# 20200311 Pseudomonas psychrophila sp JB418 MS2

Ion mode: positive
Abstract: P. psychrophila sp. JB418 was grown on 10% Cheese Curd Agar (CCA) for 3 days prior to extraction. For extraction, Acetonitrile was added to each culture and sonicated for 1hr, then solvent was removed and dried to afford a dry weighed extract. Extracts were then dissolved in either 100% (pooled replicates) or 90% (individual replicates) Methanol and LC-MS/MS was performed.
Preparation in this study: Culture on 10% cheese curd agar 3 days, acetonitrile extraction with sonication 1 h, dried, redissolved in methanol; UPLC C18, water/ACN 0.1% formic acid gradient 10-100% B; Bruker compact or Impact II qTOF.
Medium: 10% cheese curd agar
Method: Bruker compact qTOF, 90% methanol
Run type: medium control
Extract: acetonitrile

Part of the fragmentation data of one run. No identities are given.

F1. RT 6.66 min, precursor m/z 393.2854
m/z,intensidade
376.2660,100
377.2621,31
293.1801,20
302.1934,18
292.2003,17
303.1802,8
287.9371,7
329.1981,7
238.8740,7
294.3066,6
245.1116,6
256.8698,6
218.1283,6
306.7645,5
227.9426,5
168.0302,5
171.9635,5
210.9977,5
342.8222,5
207.0392,5
358.2533,5
210.1245,5

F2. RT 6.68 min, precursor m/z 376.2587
m/z,intensidade
376.2540,100
209.1273,83
302.1831,76
292.2079,72
293.1933,39
275.1763,26
190.8701,19
218.1213,17
162.8868,16
236.1054,16
169.9561,14
261.9050,13
266.9922,13
290.8206,13
159.0404,12
214.8895,12
161.8652,12
273.8521,12
185.0477,11
221.0643,11
278.2560,11
335.1572,11

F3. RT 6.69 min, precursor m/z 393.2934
m/z,intensidade
376.2579,100
302.1872,19
293.1895,12
172.8771,10
377.2664,8
303.1903,7
224.9579,6
292.2018,6
378.2555,6
296.8571,6
218.1515,5
355.1118,5
156.0854,5
187.1063,5
225.9025,5
239.9078,5
216.8987,4
219.9219,4
227.0317,4
358.2619,4
149.0445,4
209.1293,4

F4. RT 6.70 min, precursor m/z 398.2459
m/z,intensidade
398.2455,100
149.9410,9
234.8125,9
301.3146,8
183.0179,8
335.2507,8
218.8744,7
331.0194,7
203.1031,7
288.9975,7
198.0874,7
212.0151,7
216.8493,7
241.9662,7
246.8563,7
213.9263,7
200.8801,7
267.1399,7
176.8781,6
183.1439,6
274.8065,6
312.9445,6

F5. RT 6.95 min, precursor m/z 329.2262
m/z,intensidade
190.8743,100
208.8797,90
172.8644,61
329.2241,36
202.8721,35
240.9058,28
171.8652,26
200.8774,24
201.8746,23
204.8888,18
207.8995,18
202.8912,18
241.9096,18
222.8961,16
173.8697,15
226.8935,15
188.8863,14
265.8978,14
191.8707,13
224.9017,11
289.3484,11
152.9654,11

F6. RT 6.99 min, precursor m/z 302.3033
m/z,intensidade
284.2912,100
164.9830,21
180.8691,20
144.9736,20
258.2877,17
151.8649,17
285.3100,17
171.8736,16
186.1823,16
183.9869,16
208.7858,15
173.9964,15
258.3165,14
281.8888,14
216.8983,14
234.9041,13
224.9276,13
242.1986,13
171.0571,12
188.8940,12
163.9634,12
202.9936,12

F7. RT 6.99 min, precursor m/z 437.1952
m/z,intensidade
437.1973,100
152.0786,11
280.8605,10
409.9523,9
217.9074,9
277.8489,9
303.9535,8
201.8652,8
413.1317,8
161.0927,8
314.0550,8
209.0395,8
235.8757,8
258.8926,8
291.9622,8
262.0672,7
190.8752,7
219.8765,7
256.1188,7
280.1395,7
274.8494,7
281.8551,7

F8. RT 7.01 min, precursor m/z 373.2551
m/z,intensidade
373.2554,100
218.8639,17
208.8895,14
190.8728,10
222.9001,10
191.8739,9
236.8850,9
201.8815,9
262.9003,8
226.9086,8
147.9562,7
162.8751,7
276.7690,7
269.9739,6
250.9127,6
338.8467,6
158.1038,6
268.9192,6
274.1252,6
184.1113,6
223.0745,6
254.8888,6

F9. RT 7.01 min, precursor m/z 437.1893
m/z,intensidade
220.9439,100
230.8213,100
301.2946,91
149.9441,89
233.8723,73
265.8595,73
362.9527,69
209.9954,67
297.3186,67
160.9871,65
247.0980,64
262.8976,64
273.0377,63
267.0350,61
158.9762,60
212.8641,60
224.8737,60
262.8662,60
305.8871,60
334.8036,60
275.0597,59
358.7118,59

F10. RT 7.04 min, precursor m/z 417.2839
m/z,intensidade
417.2824,100
270.2461,14
190.8778,11
212.8870,11
220.8657,10
159.0076,9
160.0151,9
264.1390,9
270.2767,9
195.9855,8
276.0370,8
232.8504,7
349.8065,7
256.0086,7
157.9921,7
294.8223,7
377.1714,7
192.9707,7
193.0951,7
225.9497,7
311.3068,7
400.3810,6

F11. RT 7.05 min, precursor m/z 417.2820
m/z,intensidade
417.2799,100
270.2405,18
160.0069,11
145.9854,10
195.9787,10
172.8604,8
248.8346,7
178.0077,7
342.1903,6
374.2868,6
359.3629,6
188.8484,6
196.0055,6
315.3609,6
304.8416,6
235.0672,6
289.9068,6
350.2150,6
386.9410,6
218.8689,6
378.1354,6
155.9821,6

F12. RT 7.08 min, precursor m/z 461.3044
m/z,intensidade
461.3031,100
281.0555,7
343.1477,7
218.0061,6
221.1965,6
192.8176,6
261.2937,6
364.8905,6
222.8344,6
403.1431,6
243.8942,6
311.3378,6
349.8541,6
308.9515,6
276.1582,6
290.2003,6
333.0892,6
360.3109,5
168.9869,5
253.8528,5
255.0450,5
286.9081,5

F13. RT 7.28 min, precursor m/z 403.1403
m/z,intensidade
149.0596,100
259.1338,19
211.9337,14
241.1297,13
219.1759,12
150.0647,11
193.9247,10
205.0654,10
277.1466,9
196.0433,9
239.1311,8
221.9947,7
252.1102,7
257.1181,7
155.9761,7
208.1157,7
254.9864,6
183.0118,6
253.0189,6
237.0044,6
175.0141,6
230.0521,6

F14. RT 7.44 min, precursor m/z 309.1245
m/z,intensidade
179.0516,100
155.0131,50
151.0213,49
153.0359,40
227.0738,40
277.1134,39
263.0884,34
167.0177,29
174.9943,27
243.0681,26
245.0814,24
169.0320,22
165.0416,19
181.0656,18
180.0541,17
161.0335,17
173.0128,16
177.0328,16
257.0830,16
223.0357,15
156.9960,15
201.0188,15

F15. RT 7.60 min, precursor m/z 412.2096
m/z,intensidade
371.1901,100
353.1748,87
351.1617,42
385.2022,27
335.1726,26
369.1722,26
372.1845,22
354.1786,19
182.0392,17
341.1765,16
370.1833,15
367.1914,15
245.0530,13
352.1705,13
323.1692,12
333.1541,12
227.0339,11
383.1882,10
211.0429,9
223.0773,9
321.1564,9
228.0479,9

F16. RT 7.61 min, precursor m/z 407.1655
m/z,intensidade
371.1878,100
353.1910,47
385.2004,27
245.0471,27
352.1766,27
383.2015,27
168.0231,24
341.1884,23
351.1585,22
369.1744,21
223.0777,20
153.0957,18
351.1844,18
335.1911,16
386.2044,16
365.1798,16
262.0266,16
163.0232,14
305.1551,14
367.1977,14
335.1568,13
381.1913,13

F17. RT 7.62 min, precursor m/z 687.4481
m/z,intensidade
389.1995,100
371.1849,88
403.2039,36
372.1867,26
179.0138,20
237.1171,19
323.1592,18
164.9964,17
353.1835,16
155.0157,16
489.8107,16
335.1765,16
351.1537,16
402.2428,16
371.2810,15
390.1973,14
390.2367,14
492.2433,14
203.0403,14
575.6828,14
387.2133,13
459.1511,13

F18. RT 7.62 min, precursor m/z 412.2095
m/z,intensidade
371.1874,100
353.1754,89
335.1678,44
351.1618,44
354.1800,35
370.1908,28
385.2035,27
352.1821,23
372.1954,22
341.1806,21
228.0440,20
245.0436,19
195.0458,18
259.0595,18
367.1949,15
323.1684,15
373.1890,14
227.0444,14
333.1374,13
175.0361,13
243.1009,13
284.1372,13

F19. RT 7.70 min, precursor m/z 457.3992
m/z,intensidade
457.4017,100
158.0815,60
398.3334,40
399.3283,29
381.3309,20
380.3130,20
336.3335,10
247.2459,9
282.2758,8
219.8606,7
217.1492,7
334.3077,5
185.9828,5
328.9101,5
175.1422,5
345.3924,5
148.9749,4
190.8801,4
278.8050,4
413.4070,4
439.4160,4
172.8682,4

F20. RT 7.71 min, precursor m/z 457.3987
m/z,intensidade
457.3978,100
398.3246,65
158.0822,50
380.3156,32
399.3352,13
381.3247,8
354.3333,6
175.1419,5
282.2736,5
265.2455,4
247.2323,4
159.0841,4
217.1550,3
359.8190,3
382.3170,3
400.3724,3
336.3307,3
160.0195,3
247.2552,3
373.8684,3
276.7924,3
283.2821,3

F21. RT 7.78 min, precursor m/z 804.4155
m/z,intensidade
339.2896,100
558.3350,46
152.0729,24
188.0912,24
559.3206,21
294.0743,20
340.2893,18
558.3875,15
220.0330,11
170.0769,10
350.1574,7
606.3705,7
662.2497,7
540.2947,7
540.3864,7
733.2802,7
519.2943,7
188.8957,6
228.0590,6
559.4363,6
538.8216,6
541.3139,6

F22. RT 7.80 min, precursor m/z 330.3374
m/z,intensidade
190.8743,100
208.8835,53
172.8668,39
312.3330,37
188.8670,30
254.8931,30
222.8948,29
180.8895,20
236.8794,18
189.8769,18
224.8977,18
201.8641,17
198.8805,16
226.8947,14
227.8852,14
286.3170,14
200.8778,13
209.8922,13
218.8820,13
155.1017,13
262.1111,13
162.1348,13

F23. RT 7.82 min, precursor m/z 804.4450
m/z,intensidade
339.2911,100
558.3241,73
540.3079,31
152.0715,28
220.0351,24
340.2905,21
559.3163,21
170.0811,16
340.3292,14
294.0818,14
588.3413,10
541.3455,8
324.0925,8
276.1211,7
571.3942,7
188.1094,7
350.1408,7
541.3887,7
396.7686,6
174.9768,6
271.1599,6
594.4195,6

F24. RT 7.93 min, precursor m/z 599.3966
m/z,intensidade
309.1515,100
327.1638,80
341.1689,21
308.1466,17
310.1497,15
328.1623,12
325.1725,10
318.2359,9
144.9967,9
326.1844,9
337.2054,9
163.0184,9
170.0013,9
215.0593,8
311.1471,8
503.4833,8
165.0196,8
154.0086,7
305.1275,7
153.0197,7
463.9157,7
342.1955,7

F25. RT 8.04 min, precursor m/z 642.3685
m/z,intensidade
339.2854,100
188.0916,48
220.0389,26
340.2961,24
170.0855,17
540.3016,16
380.4362,13
189.0936,12
442.0996,9
558.2969,9
206.1046,9
526.3752,9
278.9657,9
558.3293,9
337.0139,9
449.6941,8
468.7624,8
559.3528,8
195.9859,8
386.1632,8
423.7001,8
619.7087,8

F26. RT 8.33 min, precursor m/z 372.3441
m/z,intensidade
283.2626,100
201.8655,17
236.8759,17
284.2885,12
218.8707,12
254.8824,9
180.8913,9
310.3011,8
249.0461,8
293.0435,8
255.1076,7
180.9783,6
185.0653,6
205.8887,6
231.9010,6
237.8779,6
189.8894,6
155.8741,6
242.1734,6
161.8918,5
172.8862,5
144.8833,5

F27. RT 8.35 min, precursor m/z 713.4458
m/z,intensidade
713.4437,100
287.1516,9
456.9058,7
576.2555,7
320.1468,6
403.0912,6
436.2845,6
363.7800,5
572.2099,5
531.9349,5
550.5526,5
555.9136,5
636.9149,5
226.0273,5
294.1250,5
296.2118,5
575.0052,5
178.9934,4
241.8906,4
278.9279,4
386.1662,4
391.9103,4

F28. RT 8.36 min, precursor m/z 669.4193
m/z,intensidade
669.4214,100
243.1331,9
253.9874,4
355.1098,4
171.0774,3
277.2234,3
391.1978,3
160.9746,3
409.1356,3
208.8512,3
240.0981,3
202.8948,3
215.0802,3
244.8052,3
410.8381,3
222.0228,3
265.7985,3
395.1808,3
441.1758,3
517.5914,3
265.1971,3
505.4047,3

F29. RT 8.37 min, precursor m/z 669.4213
m/z,intensidade
669.4169,100
166.9849,4
421.6557,4
254.1542,4
454.0484,4
484.3825,4
178.0273,4
173.0909,4
451.8808,4
401.1266,3
460.8066,3
156.0731,3
509.2046,3
350.8061,3
241.8813,3
361.7621,3
428.6660,3
223.9438,3
245.0516,3
576.0276,3
425.0803,3
536.9761,3

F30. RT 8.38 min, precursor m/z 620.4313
m/z,intensidade
277.2159,100
233.1953,44
177.1166,26
234.1917,24
321.2397,24
165.0871,20
513.0388,19
410.9517,16
148.0852,15
147.0846,15
245.7582,13
259.2032,13
297.0546,13
346.7143,13
547.3557,13
466.1736,12
175.1069,11
376.7326,11
234.2417,11
245.8034,11
195.1183,10
287.9460,10

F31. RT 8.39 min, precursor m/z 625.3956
m/z,intensidade
625.3936,100
210.1217,5
461.7162,4
219.0626,4
402.2135,3
460.9434,3
303.1685,3
411.8739,3
480.6688,3
580.9435,3
314.8412,3
335.1602,3
303.1294,3
436.4237,3
595.7911,3
563.2924,3
156.8853,3
163.0291,3
236.0615,3
239.0669,3
246.9312,3
335.2286,3

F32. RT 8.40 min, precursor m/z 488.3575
m/z,intensidade
233.1925,100
165.0923,75
277.2196,53
359.2011,20
234.1940,19
253.1423,17
223.1355,15
299.2695,15
177.1068,13
336.7862,12
409.7812,12
278.2160,11
417.1518,11
193.1632,11
294.0878,11
297.8878,11
340.0544,11
154.0163,10
189.0867,10
210.1171,10
151.0067,10
315.3881,10

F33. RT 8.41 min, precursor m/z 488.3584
m/z,intensidade
233.1901,100
165.0959,57
277.2183,27
209.1228,22
298.0458,20
259.1138,20
215.9043,18
444.2014,18
150.1236,18
194.1408,17
172.9764,15
179.1181,14
222.1443,13
359.2173,13
419.1622,13
195.0532,13
191.0280,12
215.0538,12
241.0454,12
296.8289,12
149.0258,12
328.0613,12

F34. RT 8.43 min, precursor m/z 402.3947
m/z,intensidade
402.3972,100
150.1147,98
283.2600,53
252.0237,18
382.1774,14
358.3712,13
341.2500,10
229.0029,9
167.9663,8
284.2522,8
270.0334,8
293.1292,8
242.9851,8
157.0263,8
237.0062,8
253.1311,8
288.8313,8
359.1353,8
150.9918,8
164.9822,7
309.1543,7
342.1641,7

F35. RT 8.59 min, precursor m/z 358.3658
m/z,intensidade
358.3686,100
340.3767,17
218.2142,16
341.3582,16
164.9971,14
177.0069,14
303.7627,14
208.8823,13
304.1324,12
340.3490,12
218.8743,12
264.8869,11
227.9063,11
180.8977,10
197.8332,10
226.2158,10
271.1644,10
163.0234,10
220.9106,10
196.8007,9
206.0946,9
237.0203,9

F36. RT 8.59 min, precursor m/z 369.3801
m/z,intensidade
324.3253,100
325.3434,21
201.8587,10
162.8774,8
257.0006,6
238.9391,5
199.8792,5
200.8085,4
239.8855,4
170.0302,4
326.3265,4
164.9901,4
204.0749,4
287.8845,4
173.8912,4
206.9140,4
268.8991,4
149.0258,4
187.8995,4
190.8777,4
220.1731,4
180.8807,4

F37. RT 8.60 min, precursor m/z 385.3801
m/z,intensidade
324.3276,100
325.3271,16
324.3844,10
299.9347,6
196.0417,6
246.8055,5
236.9008,5
216.8938,5
167.0562,5
175.9103,5
268.8073,5
175.0053,5
241.8362,5
173.9857,4
194.0184,4
175.1503,4
330.3524,4
335.8508,4
352.2287,4
172.9801,4
311.1267,4
325.3821,4

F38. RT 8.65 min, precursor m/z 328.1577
m/z,intensidade
326.3806,100
186.2224,57
275.1485,16
223.0911,11
187.2231,11
205.0796,11
304.1899,11
201.0839,10
237.1043,10
187.0680,9
172.8595,8
163.0165,7
190.8766,7
200.8669,7
191.0631,7
184.2095,6
240.9202,6
189.0833,6
208.8870,6
226.8974,6
197.0831,6
221.1172,5

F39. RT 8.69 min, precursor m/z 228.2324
m/z,intensidade
228.2320,100
145.9293,21
150.9692,19
186.9697,16
149.9635,15
169.0316,13
146.9647,13
175.0402,13
166.9746,12
148.9780,12
177.0188,12
214.9908,12
178.9617,12
154.9494,12
160.0042,12
158.1588,11
149.9837,10
153.0064,10
190.8618,10
178.9833,10
163.9035,9
198.9747,9

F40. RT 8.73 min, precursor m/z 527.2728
m/z,intensidade
527.2719,100
434.0743,8
383.8444,7
437.0740,7
385.7967,7
412.0477,7
238.9762,7
308.9844,7
155.0770,7
315.3853,7
479.1572,7
341.3073,6
229.1534,6
335.8894,6
375.7652,6
322.3170,6
370.1674,6
301.1570,6
351.2932,6
371.8418,6
300.9787,6
207.0094,6

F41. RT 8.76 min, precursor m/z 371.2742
m/z,intensidade
324.3239,100
371.2784,56
325.3402,29
219.8707,21
201.8648,19
200.8663,18
199.8671,15
218.8647,14
170.0248,13
217.8820,13
236.8759,12
216.8717,12
300.1330,11
369.4281,11
238.9054,10
169.9918,9
274.8707,9
267.0030,9
307.0324,9
160.8790,9
290.0838,9
236.9009,9

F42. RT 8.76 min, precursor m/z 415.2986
m/z,intensidade
415.2998,100
228.9057,13
215.0190,9
254.8035,9
162.8764,9
328.2153,9
270.8969,9
200.8736,8
302.1247,8
190.0323,7
398.8415,7
146.8679,7
204.0070,7
234.1770,7
383.2088,7
145.9833,7
172.8557,7
204.8848,7
344.8399,7
349.1966,7
391.1634,7
413.3279,7

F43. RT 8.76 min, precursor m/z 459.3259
m/z,intensidade
459.3290,100
457.2774,14
190.8878,10
257.1371,9
149.0476,9
176.9334,8
306.8223,7
193.9570,7
232.8522,7
206.9695,7
247.7880,6
335.8459,6
224.8516,6
359.8235,6
429.7178,6
327.9379,6
328.8043,6
338.7701,6
199.0291,6
251.7920,6
380.2805,6
228.9201,6

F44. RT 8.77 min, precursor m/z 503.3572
m/z,intensidade
503.3564,100
358.7357,10
349.3604,8
355.3568,8
267.0931,7
483.3809,7
317.7311,7
210.9354,6
316.3243,6
443.5359,6
152.9770,6
230.9175,6
264.8871,6
149.9374,6
181.8865,6
365.2224,6
493.6013,6
399.1580,6
204.8929,5
370.1649,5
483.0172,5
160.9919,5

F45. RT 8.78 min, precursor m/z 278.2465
m/z,intensidade
149.0248,100
205.0134,16
206.9159,14
163.1454,13
162.9972,13
165.0608,12
219.0339,12
150.0214,12
219.0624,12
148.9808,11
168.9277,11
192.9565,11
181.0482,11
171.0448,10
206.1930,10
145.9962,10
149.0945,10
152.9699,10
161.1269,10
182.0006,10
198.8490,10
201.0467,10

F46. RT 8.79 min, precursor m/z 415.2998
m/z,intensidade
415.3027,100
284.2749,11
303.1210,10
259.0820,9
270.1053,9
145.9700,8
272.0820,7
149.0210,7
173.9986,7
254.8954,7
293.8543,7
374.1827,7
395.8196,7
175.9925,7
273.0791,7
256.2729,7
352.7566,7
329.0484,6
170.9899,6
200.8586,6
170.0050,6
191.8671,6

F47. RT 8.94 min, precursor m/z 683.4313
m/z,intensidade
683.4286,100
190.0057,10
346.0236,8
453.0667,8
243.1262,8
171.8727,8
597.3323,8
162.0588,8
228.7927,7
166.1701,7
325.1613,7
621.0771,6
221.0724,6
157.0527,6
287.1279,6
457.3466,6
148.9834,6
353.9247,6
444.0602,6
514.8568,6
154.9649,6
187.0581,6

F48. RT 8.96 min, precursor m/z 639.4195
m/z,intensidade
339.2208,100
337.1767,96
355.1895,78
357.2355,65
375.2379,50
353.2666,48
376.2408,45
337.2228,41
200.0745,38
369.1952,38
358.1020,37
281.1183,32
151.9939,31
354.2064,31
356.1883,31
516.9438,31
299.1182,31
307.7334,31
168.0219,30
153.0188,29
214.8149,27
338.2091,27

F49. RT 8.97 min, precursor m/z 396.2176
m/z,intensidade
335.1692,100
337.1830,85
355.1953,82
353.1772,30
369.2148,28
356.1917,21
367.1937,19
333.1508,19
336.1764,18
338.1873,18
271.0971,14
354.1824,14
148.9812,12
179.0555,12
189.0059,11
168.9944,10
259.0648,10
193.0605,10
165.0395,10
257.0820,9
212.0494,9
170.0042,9

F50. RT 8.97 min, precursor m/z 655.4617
m/z,intensidade
337.1817,100
355.1918,98
369.2099,38
356.1929,24
338.1816,22
336.1773,15
354.1871,10
335.1733,8
353.1944,7
146.9888,7
370.2148,7
151.0186,6
155.0130,6
368.2082,5
339.1877,4
152.9984,4
165.0033,4
170.9967,4
299.1170,4
167.0159,4
269.0942,4
150.9982,4

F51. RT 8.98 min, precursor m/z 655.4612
m/z,intensidade
355.1916,100
337.1814,95
369.2077,40
338.1857,26
336.1758,21
356.1936,17
354.1909,13
370.2153,9
353.1929,8
335.1726,8
155.0176,7
146.9881,6
339.1820,6
151.9930,6
165.0054,5
357.2006,5
152.9987,5
165.0407,5
367.2038,4
189.0080,4
151.0145,4
354.2329,4

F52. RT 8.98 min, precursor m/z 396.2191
m/z,intensidade
337.1800,100
335.1673,91
355.1937,88
353.1764,49
369.2081,47
336.1760,33
338.1857,26
333.1487,23
354.1777,22
356.1940,21
259.0615,16
152.9974,16
165.0382,15
367.2014,14
368.2054,14
257.0836,14
251.0761,12
238.0626,11
183.0109,11
179.0508,10
193.0652,10
213.0525,9

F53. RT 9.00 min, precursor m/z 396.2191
m/z,intensidade
335.1650,100
355.1931,74
337.1817,67
353.1754,33
356.1927,25
369.2080,24
354.1924,21
338.1810,19
336.1849,19
155.0172,15
367.1955,14
259.0616,13
332.1461,11
351.1855,11
155.9850,11
370.2100,11
333.1483,10
153.0005,10
167.0317,9
338.2149,9
161.9937,9
187.0092,9

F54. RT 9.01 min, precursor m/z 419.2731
m/z,intensidade
419.2761,100
165.0159,23
293.1525,12
202.0237,5
177.0422,4
337.1731,4
228.8873,4
259.0586,4
293.8530,4
149.0300,4
305.8863,4
339.2551,4
347.2076,4
247.1313,4
402.3667,4
153.1213,4
362.7367,4
297.7883,3
314.1120,3
355.2232,3
386.8407,3
157.0233,3

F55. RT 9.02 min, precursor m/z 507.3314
m/z,intensidade
507.3264,100
254.2481,16
219.2191,10
496.5421,8
473.4140,7
175.9827,7
196.9718,6
364.3286,6
286.8547,6
273.2920,6
338.2409,6
302.7846,6
237.2203,5
299.6952,5
496.1757,5
158.9704,5
231.0153,5
337.1527,5
435.0822,5
152.1044,5
154.9418,5
327.1886,5

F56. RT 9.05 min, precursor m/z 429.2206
m/z,intensidade
311.2925,100
312.3005,20
317.0944,14
429.2150,13
336.1881,11
371.1934,11
169.0873,10
370.1599,10
145.8914,9
253.1194,9
205.0096,8
318.7964,8
218.1015,7
400.2201,7
263.8774,7
198.8640,7
247.2434,7
293.1624,7
202.9424,7
255.0999,7
151.1037,6
337.1834,6

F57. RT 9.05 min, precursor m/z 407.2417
m/z,intensidade
149.0243,100
405.2763,24
151.0261,11
405.2051,10
150.0379,10
209.0209,10
145.0991,9
154.1313,8
278.8613,7
184.9899,7
231.8098,7
208.9278,7
170.0090,6
196.0245,6
194.0979,6
391.1865,6
180.0245,6
150.9897,6
187.0013,6
237.0415,6
298.1618,6
160.9774,6

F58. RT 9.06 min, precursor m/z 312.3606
m/z,intensidade
312.3616,100
161.0957,10
207.0174,8
275.8343,8
196.1519,8
214.9629,7
248.0586,7
278.9565,7
168.1121,6
213.9519,6
145.0004,6
184.1305,6
204.8684,6
278.8468,6
283.9343,6
161.1153,6
204.9153,6
231.0150,6
294.2120,6
156.0105,6
173.0912,6
181.1276,5

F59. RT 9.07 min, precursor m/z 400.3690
m/z,intensidade
311.2947,100
312.2994,28
283.2639,12
149.0257,9
311.3537,9
193.0727,6
170.9942,6
197.0947,5
318.1281,5
370.0383,5
204.8658,4
337.1850,4
265.3341,4
162.9577,4
174.0163,4
319.1656,4
162.8761,4
172.0460,4
225.0633,4
236.8875,4
312.8810,4
191.0004,4

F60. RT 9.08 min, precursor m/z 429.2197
m/z,intensidade
311.2957,100
371.1858,28
353.1744,17
385.1934,12
337.1807,11
369.1702,9
186.9241,8
349.1726,8
199.0390,7
353.2253,7
368.2507,7
271.1659,7
233.8026,7
312.3338,6
310.8476,6
351.1749,6
254.8934,6
257.0636,6
307.1694,6
372.1676,6
334.1906,6
389.2068,6

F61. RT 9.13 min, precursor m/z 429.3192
m/z,intensidade
429.3202,100
311.2929,91
315.0816,28
312.2915,26
388.0897,23
371.1796,21
167.0726,16
351.1727,14
390.0817,13
317.1003,11
147.0815,10
227.1989,10
185.0747,9
252.8702,8
167.0318,8
350.2042,8
223.8584,8
317.1428,8
355.2211,8
287.0747,8
337.1853,8
374.1676,8

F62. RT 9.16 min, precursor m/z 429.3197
m/z,intensidade
429.3193,100
311.2909,32
315.0731,8
167.0697,5
372.1802,4
311.3604,4
167.0067,3
251.0189,3
187.1304,3
311.8335,3
368.1817,3
388.0996,3
229.0140,3
256.9797,3
332.0916,2
350.1910,2
154.9621,2
368.1476,2
193.9204,2
200.0215,2
215.0313,2
280.9023,2

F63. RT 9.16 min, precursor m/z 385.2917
m/z,intensidade
385.2919,100
294.3140,24
344.1468,22
183.0356,11
324.3499,11
208.8797,10
173.0740,10
346.1675,10
157.0082,9
249.9136,9
282.9304,9
146.9790,9
158.8468,9
222.0546,8
350.9899,8
152.0603,8
298.0483,8
344.2015,8
324.1659,7
200.9759,7
218.1079,7
367.2125,7
